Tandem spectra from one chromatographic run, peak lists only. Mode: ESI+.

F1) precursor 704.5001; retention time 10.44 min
365.137 [100]
704.502 [41]
87.043 [22]
366.141 [19]
117.090 [17]
233.178 [15]
157.120 [12]
419.261 [11]
244.161 [11]
701.541 [10]
306.202 [10]
452.283 [8]
118.098 [8]
679.468 [8]
247.156 [8]
387.235 [8]
701.402 [8]
101.072 [8]
363.909 [8]
505.337 [8]
554.367 [8]
690.131 [8]

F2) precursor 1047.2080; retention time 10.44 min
1047.214 [100]
1045.247 [24]
1044.230 [21]
1044.729 [18]
1024.191 [7]
87.043 [6]
1023.693 [5]
687.139 [4]
1024.695 [3]
1045.431 [3]
621.431 [3]
1018.699 [3]
1027.731 [3]
946.559 [2]
117.093 [2]
331.236 [2]
882.572 [2]
965.664 [2]
81.031 [2]
1023.197 [2]
881.287 [2]
338.121 [2]
375.253 [2]
1044.910 [2]
903.134 [2]
1044.066 [2]
386.803 [2]
1019.238 [2]

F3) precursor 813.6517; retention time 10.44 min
813.642 [100]
811.630 [20]
559.520 [16]
811.502 [15]
810.683 [15]
811.555 [14]
812.062 [14]
792.521 [14]
175.116 [14]
809.621 [13]
810.570 [13]
792.037 [12]
153.139 [11]
383.926 [9]
107.086 [9]
699.479 [8]
315.211 [8]
445.276 [8]
157.130 [8]
747.488 [8]
309.267 [7]
515.329 [7]
526.370 [7]
809.885 [7]
809.964 [7]
215.160 [7]
614.413 [7]
791.496 [7]

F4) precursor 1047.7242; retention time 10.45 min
1047.720 [100]
1045.241 [15]
1045.744 [12]
87.043 [11]
1044.726 [11]
1044.218 [10]
1023.697 [9]
203.128 [5]
1024.209 [4]
931.661 [4]
1024.722 [4]
337.108 [3]
1025.204 [3]
1001.208 [3]
273.198 [3]
1043.696 [3]
563.373 [3]
1045.513 [3]
355.238 [3]
388.232 [3]
679.463 [3]
102.080 [2]
707.466 [2]
1045.945 [2]
1019.205 [2]
1045.087 [2]
515.946 [2]
631.383 [2]

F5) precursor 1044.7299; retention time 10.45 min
1044.734 [100]
1024.204 [50]
87.043 [35]
1024.719 [29]
1023.710 [27]
1041.742 [27]
117.090 [26]
1025.214 [21]
795.552 [21]
1042.255 [15]
621.430 [15]
737.508 [13]
1042.770 [13]
824.535 [12]
997.987 [12]
895.781 [11]
215.151 [11]
1023.556 [11]
1041.071 [11]
560.522 [10]
650.983 [10]
1039.397 [10]
220.987 [10]
315.264 [10]
403.240 [10]
707.436 [10]
988.654 [10]
567.861 [9]

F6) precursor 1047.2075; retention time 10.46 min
1047.210 [100]
1045.246 [15]
1044.736 [14]
1044.226 [12]
87.044 [6]
1024.203 [4]
1023.709 [3]
719.523 [3]
621.419 [3]
737.511 [3]
417.243 [3]
81.030 [2]
1042.732 [2]
261.170 [2]
1024.712 [2]
1025.710 [2]
1044.150 [2]
157.105 [2]
795.554 [2]
233.173 [2]
117.091 [2]
515.289 [2]
235.159 [2]
1043.550 [2]
1043.778 [2]
101.096 [2]
201.126 [2]
834.594 [2]

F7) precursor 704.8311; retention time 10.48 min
365.135 [100]
704.831 [61]
701.511 [61]
87.043 [47]
702.504 [42]
117.090 [34]
233.174 [30]
81.031 [29]
366.140 [27]
273.190 [25]
186.125 [25]
305.870 [22]
267.183 [21]
115.075 [20]
698.826 [20]
99.081 [19]
699.161 [19]
157.123 [18]
467.310 [18]
215.149 [16]
244.167 [15]
699.471 [15]
200.121 [14]
417.243 [13]
175.132 [13]
363.916 [13]
496.331 [13]
701.414 [13]

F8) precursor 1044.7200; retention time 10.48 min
1044.729 [100]
1023.687 [41]
117.087 [30]
1024.215 [30]
1042.786 [28]
737.502 [23]
157.107 [23]
701.508 [22]
1042.280 [21]
389.242 [19]
1024.724 [18]
159.142 [18]
87.043 [17]
343.197 [17]
815.343 [17]
99.078 [17]
203.130 [17]
365.137 [17]
451.294 [16]
1041.785 [16]
853.599 [16]
970.676 [15]
145.085 [14]
229.138 [14]
912.642 [13]
1025.239 [13]

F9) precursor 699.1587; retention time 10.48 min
696.468 [100]
696.129 [74]
87.043 [54]
559.524 [51]
697.141 [50]
560.520 [48]
417.235 [40]
467.308 [34]
697.534 [33]
389.261 [32]
175.131 [31]
447.297 [30]
117.092 [29]
525.355 [27]
157.123 [25]
696.795 [25]
305.876 [23]
695.484 [23]
337.102 [23]
376.267 [21]
247.829 [21]
248.157 [19]
234.180 [18]
496.342 [18]
496.834 [18]
410.260 [17]
438.282 [17]
209.146 [17]

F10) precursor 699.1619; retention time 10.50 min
696.143 [100]
696.475 [98]
117.094 [96]
267.185 [81]
679.466 [80]
81.030 [78]
417.235 [73]
621.418 [65]
215.148 [58]
87.043 [56]
416.318 [53]
559.519 [52]
525.348 [50]
695.972 [50]
560.526 [49]
505.337 [49]
389.254 [46]
697.550 [46]
496.335 [43]
157.105 [40]
696.817 [40]
115.075 [37]
186.125 [37]
306.212 [37]
467.307 [37]
380.244 [35]
247.834 [31]
313.200 [31]

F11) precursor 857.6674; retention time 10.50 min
857.670 [100]
803.223 [12]
802.895 [7]
117.091 [6]
438.289 [6]
233.177 [6]
853.707 [6]
283.263 [6]
284.268 [6]
855.667 [6]
853.579 [6]
853.645 [6]
159.146 [5]
803.549 [5]
559.503 [5]
670.462 [5]
836.238 [5]
803.888 [4]
854.601 [4]
737.513 [4]
854.697 [4]
108.085 [4]
81.032 [4]
342.724 [4]
855.597 [4]
217.121 [4]
447.293 [4]
157.124 [4]

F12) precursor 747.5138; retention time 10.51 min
701.505 [100]
702.511 [45]
417.238 [18]
745.510 [16]
703.517 [16]
745.557 [14]
744.157 [12]
744.493 [9]
744.845 [8]
101.073 [6]
149.134 [6]
743.489 [6]
706.496 [6]
117.095 [5]
683.414 [5]
745.220 [4]
131.078 [4]
702.576 [4]
659.434 [4]
279.197 [4]
581.255 [4]
590.872 [4]
701.411 [4]
744.759 [4]
157.125 [3]
351.206 [3]
610.452 [3]
745.185 [3]

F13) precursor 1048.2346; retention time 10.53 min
1048.229 [100]
1046.702 [49]
1045.242 [16]
1045.746 [11]
1044.734 [10]
1046.253 [9]
1044.237 [6]
1024.205 [4]
737.495 [4]
87.042 [4]
1023.691 [3]
117.091 [3]
1024.684 [3]
1025.210 [2]
795.528 [2]
911.621 [2]
679.456 [2]
1046.418 [2]
203.131 [2]
313.203 [2]
291.227 [2]
662.455 [2]
853.591 [2]
99.076 [2]

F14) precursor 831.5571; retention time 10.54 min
763.567 [100]
764.571 [55]
309.276 [17]
765.577 [11]
829.603 [11]
829.554 [8]
831.553 [6]
701.513 [5]
559.514 [5]
785.548 [5]
695.592 [4]
793.663 [4]
829.843 [3]
243.082 [3]
117.086 [3]
230.003 [3]
829.965 [3]
828.604 [3]

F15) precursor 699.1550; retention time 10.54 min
438.289 [100]
117.089 [89]
87.043 [82]
267.180 [76]
467.307 [66]
621.422 [60]
696.458 [57]
157.122 [55]
186.123 [54]
273.189 [52]
389.250 [52]
696.801 [51]
467.813 [48]
505.330 [47]
247.834 [44]
175.134 [40]
409.770 [38]
496.331 [37]
679.450 [36]
697.467 [36]
233.177 [34]
380.742 [34]
215.148 [32]
115.075 [31]
476.336 [30]
345.234 [30]
417.238 [30]
696.740 [30]

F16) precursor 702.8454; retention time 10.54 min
117.091 [100]
699.466 [90]
87.044 [83]
467.305 [81]
679.455 [81]
267.179 [79]
380.242 [62]
621.415 [57]
699.980 [51]
496.328 [50]
365.138 [49]
563.377 [49]
389.247 [45]
700.478 [45]
175.132 [44]
447.292 [44]
438.789 [40]
438.295 [40]
325.216 [39]
505.333 [39]
409.261 [38]
99.079 [36]
680.468 [35]
305.875 [35]
344.898 [35]
525.346 [35]

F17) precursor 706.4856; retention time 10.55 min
706.485 [100]
365.136 [9]
704.835 [7]
704.494 [7]
117.090 [4]
87.044 [3]
175.134 [3]
215.145 [2]
325.221 [2]
233.173 [2]
704.149 [2]
496.335 [2]
247.829 [2]
438.286 [2]
99.080 [2]
186.121 [2]
305.871 [2]
409.269 [2]
467.307 [2]
81.031 [2]
363.912 [2]
380.248 [2]
621.422 [2]
703.819 [2]
366.138 [2]
447.295 [2]
302.211 [1]
244.167 [1]

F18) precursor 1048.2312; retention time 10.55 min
1048.232 [100]
1046.706 [38]
1045.751 [12]
1045.245 [10]
1044.732 [6]
1046.263 [6]
1044.228 [5]
911.637 [3]
621.417 [3]
87.043 [3]
1024.203 [2]
679.454 [2]
1027.702 [2]
1024.703 [2]
186.124 [1]
81.031 [1]
737.505 [1]
795.551 [1]
1024.263 [1]
854.584 [1]
117.091 [1]
970.666 [1]
1046.006 [1]
157.105 [1]
1046.609 [1]

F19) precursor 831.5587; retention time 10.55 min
763.571 [100]
764.567 [55]
829.593 [13]
765.583 [12]
828.646 [11]
803.546 [9]
309.278 [7]
828.597 [6]
827.550 [6]
403.251 [6]
763.442 [5]
829.649 [5]
549.429 [4]
702.471 [4]
802.025 [4]
166.098 [4]
701.511 [4]
731.839 [4]
828.554 [4]
87.041 [4]
131.037 [4]
667.554 [4]
829.345 [4]
130.099 [4]
429.116 [4]
800.886 [4]
130.066 [3]
702.517 [3]

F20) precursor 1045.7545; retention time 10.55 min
1045.742 [100]
1044.231 [69]
117.091 [24]
1043.279 [18]
1042.758 [18]
911.627 [17]
853.596 [17]
233.173 [15]
505.334 [15]
99.081 [15]
87.042 [14]
795.550 [14]
621.417 [13]
737.510 [13]
1023.703 [13]
1042.246 [12]
197.112 [11]
365.135 [11]
273.199 [11]
854.603 [11]
970.648 [11]
893.628 [10]
88.046 [10]
969.681 [10]
707.451 [9]
679.428 [9]
913.628 [9]
825.562 [9]

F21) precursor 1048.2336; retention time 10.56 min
1048.232 [100]
1046.708 [30]
1045.245 [14]
1045.746 [13]
1046.260 [6]
1044.732 [6]
621.417 [5]
87.043 [4]
1024.196 [4]
1027.718 [3]
1044.230 [2]
796.563 [2]
911.631 [2]
371.243 [2]
1046.582 [2]
1024.693 [2]
737.488 [2]
795.570 [1]
969.674 [1]
912.643 [1]
970.678 [1]
157.103 [1]
679.453 [1]
157.123 [1]
273.198 [1]
99.080 [1]
360.257 [1]
738.499 [1]

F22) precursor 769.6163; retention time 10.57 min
769.615 [100]
766.610 [6]
766.569 [5]
101.071 [5]
706.154 [5]
767.584 [4]
284.267 [3]
701.526 [3]
670.959 [3]
445.304 [3]
229.138 [3]
765.543 [3]
767.521 [2]
175.125 [2]
391.282 [2]
410.264 [2]
334.212 [2]
683.156 [2]
706.821 [2]
734.241 [2]
705.531 [2]
707.469 [2]
287.127 [2]
597.218 [2]
283.259 [2]
744.828 [2]
744.858 [2]
767.868 [2]

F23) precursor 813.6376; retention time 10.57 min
813.642 [100]
809.682 [5]
283.263 [5]
812.059 [5]
87.044 [4]
284.266 [3]
557.406 [3]
706.149 [3]
742.528 [3]
811.582 [3]
90.975 [3]
701.514 [3]
115.073 [3]
525.852 [2]
200.119 [2]
737.509 [2]
139.073 [2]
296.181 [2]
467.307 [2]
810.588 [2]
229.124 [2]
597.398 [2]
811.228 [2]
257.164 [2]
421.224 [2]
810.685 [2]
810.724 [2]
262.258 [2]

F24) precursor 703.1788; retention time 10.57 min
305.872 [100]
117.090 [100]
365.138 [91]
679.459 [86]
447.294 [81]
389.252 [77]
563.379 [76]
438.292 [70]
699.483 [64]
467.307 [60]
215.143 [56]
186.123 [55]
496.330 [53]
325.220 [51]
247.833 [51]
175.132 [50]
302.204 [48]
409.768 [48]
99.081 [45]
525.354 [44]
505.334 [44]
331.222 [44]
81.030 [43]
233.175 [43]
525.853 [42]
306.208 [42]
438.787 [41]
703.180 [41]

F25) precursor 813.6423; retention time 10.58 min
813.641 [100]
87.046 [5]
811.604 [4]
283.266 [4]
811.640 [4]
812.068 [3]
284.263 [3]
745.590 [3]
809.642 [3]
810.685 [3]
792.034 [2]
810.077 [2]
686.446 [2]
762.504 [2]
417.244 [2]
809.709 [2]
811.314 [2]
737.514 [2]
315.850 [2]
646.920 [2]
293.686 [2]
812.033 [2]
303.145 [2]
810.594 [2]
447.284 [2]
810.547 [2]
103.072 [2]
273.220 [2]

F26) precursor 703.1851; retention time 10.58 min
365.135 [100]
679.462 [83]
467.311 [66]
117.091 [65]
438.286 [63]
447.291 [61]
175.132 [58]
505.335 [57]
389.253 [49]
87.043 [47]
699.973 [47]
621.419 [43]
699.483 [42]
267.171 [41]
215.148 [40]
496.330 [38]
302.203 [37]
305.871 [36]
81.031 [35]
563.371 [35]
409.265 [34]
380.241 [32]
99.079 [32]
244.162 [31]
467.813 [30]
554.371 [30]
313.198 [29]
286.861 [29]

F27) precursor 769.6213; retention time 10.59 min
769.616 [100]
767.597 [5]
765.588 [4]
765.655 [4]
101.070 [4]
765.487 [3]
701.507 [3]
767.546 [3]
569.384 [3]
706.161 [2]
766.619 [2]
283.260 [2]
767.502 [2]
707.870 [2]
766.585 [2]
706.844 [2]
702.522 [2]
767.749 [2]
108.057 [2]
706.487 [2]
81.031 [2]
487.313 [2]
767.870 [2]
766.661 [1]
409.936 [1]
497.016 [1]
612.917 [1]
766.458 [1]

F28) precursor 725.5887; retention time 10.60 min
685.439 [100]
725.590 [100]
686.441 [67]
706.483 [53]
706.152 [29]
706.817 [27]
723.629 [12]
87.045 [11]
587.550 [7]
723.345 [7]
663.448 [6]
707.155 [6]
706.754 [6]
282.747 [6]
722.512 [5]
723.536 [5]
687.433 [5]
690.463 [5]
723.726 [5]
723.824 [5]
682.265 [5]
722.600 [5]
688.473 [5]
343.224 [5]
283.262 [5]
723.173 [4]
229.146 [4]
383.143 [4]

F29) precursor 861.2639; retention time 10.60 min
861.266 [100]
858.672 [38]
857.663 [34]
859.282 [18]
859.606 [14]
803.557 [12]
857.605 [9]
858.604 [7]
641.440 [6]
789.573 [6]
803.208 [6]
233.174 [5]
790.586 [5]
525.351 [5]
467.305 [5]
699.986 [5]
186.126 [4]
583.397 [4]
99.078 [4]
160.144 [4]
853.567 [4]
583.881 [4]
706.483 [4]
858.296 [4]
859.548 [4]
87.046 [4]
813.252 [4]
554.377 [3]

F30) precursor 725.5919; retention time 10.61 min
725.588 [100]
685.437 [68]
706.489 [32]
686.439 [32]
706.152 [24]
706.818 [11]
723.513 [11]
707.157 [8]
687.441 [7]
723.600 [6]
722.509 [5]
705.793 [5]
117.091 [4]
115.074 [4]
705.477 [4]
663.451 [4]
721.480 [4]
333.249 [4]
445.343 [3]
327.073 [3]
247.164 [3]
401.231 [3]
706.652 [3]
445.283 [3]
533.333 [3]
721.840 [3]
683.084 [3]

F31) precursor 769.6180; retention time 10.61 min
769.616 [100]
767.580 [7]
765.620 [4]
733.983 [4]
767.061 [4]
284.263 [3]
765.529 [3]
706.136 [3]
101.069 [3]
452.278 [3]
766.576 [3]
766.526 [3]
368.219 [3]
600.434 [3]
728.093 [3]
706.464 [2]
699.565 [2]
310.699 [2]
455.267 [2]
193.026 [2]
754.022 [2]
483.855 [2]
641.416 [2]
707.491 [2]
261.110 [2]
289.100 [2]
465.034 [2]
528.554 [2]

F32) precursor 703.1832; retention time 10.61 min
117.092 [100]
621.416 [84]
679.462 [76]
365.137 [74]
438.289 [71]
99.080 [66]
496.332 [63]
505.333 [63]
699.488 [59]
389.256 [59]
175.134 [53]
286.859 [52]
563.378 [51]
409.268 [49]
447.293 [49]
247.831 [47]
467.814 [47]
467.310 [45]
554.370 [44]
438.790 [44]
699.975 [42]
81.030 [42]
186.123 [40]
233.174 [39]
371.240 [38]
680.469 [37]
215.147 [36]
305.874 [36]

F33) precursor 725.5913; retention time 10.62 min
725.591 [100]
685.437 [58]
706.155 [30]
706.485 [24]
706.821 [20]
686.441 [15]
723.502 [13]
723.839 [8]
707.162 [7]
705.811 [7]
723.174 [6]
87.043 [6]
687.441 [5]
722.519 [5]
723.574 [4]
175.133 [4]
495.272 [4]
663.466 [4]
687.415 [3]
186.122 [3]
588.537 [3]
707.467 [3]
722.575 [3]
401.241 [3]
676.970 [3]
115.073 [2]

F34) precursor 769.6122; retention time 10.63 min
769.617 [100]
767.604 [4]
101.071 [4]
765.658 [3]
284.268 [3]
767.664 [3]
285.273 [3]
703.525 [3]
369.228 [2]
706.466 [2]
720.530 [2]
283.258 [2]
767.563 [2]
766.602 [2]
526.119 [2]
177.118 [2]
636.495 [1]
679.499 [1]
700.573 [1]
612.506 [1]
767.502 [1]
247.113 [1]
679.384 [1]
755.234 [1]
175.131 [1]
205.130 [1]
763.526 [1]
754.492 [1]

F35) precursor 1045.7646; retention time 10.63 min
1045.753 [100]
679.466 [19]
389.258 [13]
911.626 [13]
853.583 [13]
505.340 [12]
1044.237 [12]
854.587 [11]
795.541 [11]
621.414 [10]
1042.778 [10]
737.508 [10]
912.641 [10]
506.326 [9]
969.685 [9]
99.080 [9]
1043.282 [9]
1043.791 [9]
1027.703 [9]
564.382 [8]
485.850 [8]
87.043 [7]
1044.127 [7]
157.102 [7]
765.499 [7]
1041.733 [6]
1031.707 [6]
851.566 [6]

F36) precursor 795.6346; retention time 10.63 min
795.636 [100]
793.490 [34]
99.080 [9]
447.294 [9]
87.042 [9]
505.335 [9]
409.269 [9]
737.494 [9]
380.253 [9]
719.499 [8]
467.314 [8]
485.287 [7]
215.166 [7]
233.173 [7]
791.538 [6]
525.852 [6]
505.296 [6]
748.487 [6]
792.016 [5]
553.363 [5]
699.962 [5]
747.481 [5]
81.073 [5]
554.370 [5]
554.875 [5]
496.326 [5]
583.394 [4]
255.094 [4]

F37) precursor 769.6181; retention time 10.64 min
769.616 [100]
766.584 [4]
101.072 [4]
766.663 [3]
284.268 [3]
641.521 [3]
767.612 [2]
765.655 [2]
226.952 [2]
101.056 [2]
767.514 [2]
706.485 [2]
189.151 [2]
469.294 [2]
151.110 [1]
704.537 [1]
103.076 [1]
117.094 [1]
101.100 [1]
768.058 [1]
704.612 [1]
767.250 [1]
283.263 [1]
671.938 [1]
371.256 [1]
534.877 [1]
703.537 [1]
425.280 [1]

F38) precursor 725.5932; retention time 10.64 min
725.591 [100]
685.439 [47]
706.149 [21]
686.440 [17]
706.484 [12]
706.819 [9]
687.439 [9]
723.499 [5]
87.045 [4]
721.800 [4]
722.499 [4]
723.167 [3]
705.795 [3]
707.153 [3]
723.823 [3]
723.612 [3]
705.465 [3]
258.168 [3]
723.418 [2]
333.213 [2]
685.290 [2]
366.141 [2]
175.137 [2]
277.312 [2]
409.263 [2]
705.021 [2]
722.633 [2]
484.157 [2]

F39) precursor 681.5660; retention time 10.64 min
365.137 [100]
681.565 [55]
337.104 [44]
366.142 [24]
678.415 [11]
679.482 [7]
338.105 [7]
663.465 [5]
679.528 [5]
679.577 [5]
365.076 [4]
632.408 [4]
367.137 [4]
247.828 [3]
551.328 [3]
607.403 [3]
267.174 [3]
664.464 [3]
115.075 [3]

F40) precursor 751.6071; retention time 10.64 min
751.609 [100]
749.508 [30]
748.510 [29]
749.838 [25]
749.606 [16]
725.147 [16]
748.841 [10]
429.276 [9]
749.170 [9]
337.100 [9]
725.478 [9]
706.817 [8]
706.145 [7]
707.141 [7]
748.642 [7]
706.500 [7]
541.776 [7]
703.521 [6]
362.038 [6]
683.487 [6]
472.316 [6]
676.968 [6]
686.605 [6]
87.045 [6]
713.232 [5]
689.031 [5]
563.329 [5]
743.656 [5]

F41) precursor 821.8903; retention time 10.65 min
821.892 [100]
820.245 [39]
819.900 [31]
802.887 [21]
803.556 [16]
87.045 [12]
803.229 [12]
818.573 [12]
818.918 [12]
819.588 [11]
818.253 [8]
101.069 [8]
706.807 [7]
819.222 [7]
475.277 [6]
157.122 [5]
817.880 [5]
421.956 [5]
360.172 [5]
101.097 [5]
403.294 [5]
233.171 [5]
467.315 [5]
707.498 [5]
772.521 [4]
287.176 [4]
291.215 [4]
337.105 [4]

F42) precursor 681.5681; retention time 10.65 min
365.137 [100]
681.565 [51]
337.104 [40]
366.141 [25]
338.108 [11]
679.458 [6]
678.408 [5]
551.340 [5]
679.561 [5]
663.444 [5]
367.142 [5]
495.268 [4]
679.409 [4]
327.076 [3]
365.060 [3]
607.389 [3]
439.202 [3]

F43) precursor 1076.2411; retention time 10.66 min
1076.231 [100]
1073.753 [25]
1074.732 [15]
1048.245 [13]
1074.245 [12]
1047.738 [12]
1053.224 [11]
1073.229 [7]
1052.725 [6]
87.045 [6]
1053.757 [6]
200.131 [5]
173.120 [5]
1018.902 [5]
441.289 [5]
977.405 [4]
1073.287 [4]
702.967 [4]
1050.248 [4]
1074.555 [4]
159.140 [4]
391.703 [4]
980.984 [4]
428.266 [4]
1024.701 [4]
706.823 [4]
731.774 [4]
863.370 [4]

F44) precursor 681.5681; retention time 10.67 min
365.137 [100]
681.564 [50]
337.107 [34]
366.144 [24]
338.112 [12]
678.409 [10]
679.461 [9]
679.514 [5]
679.416 [4]
495.278 [3]

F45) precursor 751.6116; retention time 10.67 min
751.609 [100]
748.504 [18]
749.839 [12]
749.592 [12]
749.016 [11]
749.502 [11]
725.144 [10]
465.329 [9]
706.167 [8]
186.126 [8]
725.506 [7]
471.305 [6]
706.508 [6]
748.171 [5]
331.210 [5]
725.828 [5]
743.185 [5]
747.490 [5]
201.139 [5]
706.462 [5]
575.390 [4]
309.280 [4]
326.710 [4]
613.350 [4]
684.544 [4]
703.513 [4]
300.739 [4]
469.325 [4]

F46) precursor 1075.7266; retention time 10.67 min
1075.726 [100]
1073.760 [14]
1047.722 [10]
1073.268 [10]
1048.216 [8]
1048.719 [7]
499.987 [5]
1053.262 [5]
1073.509 [4]
1073.631 [4]
1056.737 [4]
488.334 [3]
171.099 [3]
203.127 [3]
1047.805 [3]
940.636 [3]
417.249 [3]
156.940 [3]
1073.193 [3]
726.178 [3]
81.032 [3]
611.300 [3]
863.564 [3]
989.697 [3]
793.483 [3]
146.910 [3]
399.245 [3]
988.670 [3]

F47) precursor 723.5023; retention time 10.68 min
685.432 [100]
87.044 [51]
686.440 [41]
283.266 [39]
721.510 [25]
721.464 [22]
306.217 [20]
721.641 [20]
215.153 [19]
719.492 [18]
720.633 [16]
721.567 [16]
175.133 [15]
200.122 [15]
706.152 [15]
295.857 [13]
227.812 [13]
267.182 [11]
271.153 [11]
495.257 [11]
706.504 [11]
719.591 [11]
720.485 [11]

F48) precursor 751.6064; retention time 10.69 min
751.606 [100]
748.519 [11]
748.846 [10]
706.488 [10]
726.139 [7]
749.517 [6]
465.334 [6]
725.142 [6]
707.150 [5]
749.825 [5]
749.020 [5]
749.633 [5]
749.450 [5]
725.836 [4]
749.296 [4]
748.609 [4]
748.182 [3]
275.814 [3]
747.767 [3]
725.508 [3]
747.571 [3]
747.639 [3]
267.147 [3]
273.178 [3]
425.674 [3]
465.508 [3]
550.265 [3]
708.314 [3]

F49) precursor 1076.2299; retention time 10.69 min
1076.234 [100]
1073.249 [23]
1073.742 [21]
1074.252 [12]
87.043 [8]
1048.228 [6]
1053.233 [6]
960.702 [4]
1074.514 [4]
1047.731 [4]
152.077 [4]
821.547 [3]
1048.735 [3]
1054.229 [3]
1067.891 [3]
727.404 [3]
966.281 [3]
261.177 [3]
562.286 [3]
1048.602 [3]
1049.229 [3]
925.485 [3]
1072.593 [3]
1074.161 [3]
911.656 [3]
918.094 [3]
764.104 [3]
1053.722 [3]

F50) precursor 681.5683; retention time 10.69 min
365.137 [100]
681.563 [68]
337.105 [41]
366.141 [23]
338.108 [12]
663.462 [11]
678.408 [7]
679.535 [5]
367.142 [5]
439.198 [5]
664.462 [4]
608.395 [4]
583.397 [3]
99.078 [3]
679.413 [3]
283.259 [3]
117.091 [3]
227.964 [3]
365.033 [3]

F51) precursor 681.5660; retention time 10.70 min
365.134 [100]
681.563 [89]
337.106 [49]
366.138 [21]
338.108 [14]
663.459 [9]
679.460 [8]
678.424 [8]
679.539 [6]
87.047 [5]
607.405 [4]
679.411 [4]
439.207 [4]
367.152 [4]
664.481 [4]
339.106 [3]

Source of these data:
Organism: Homo sapiens
Acquired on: maXis
Material: feces
Dataset: Danone fermentation study
Tags: fecal, fermentation, fermented foods
MassIVE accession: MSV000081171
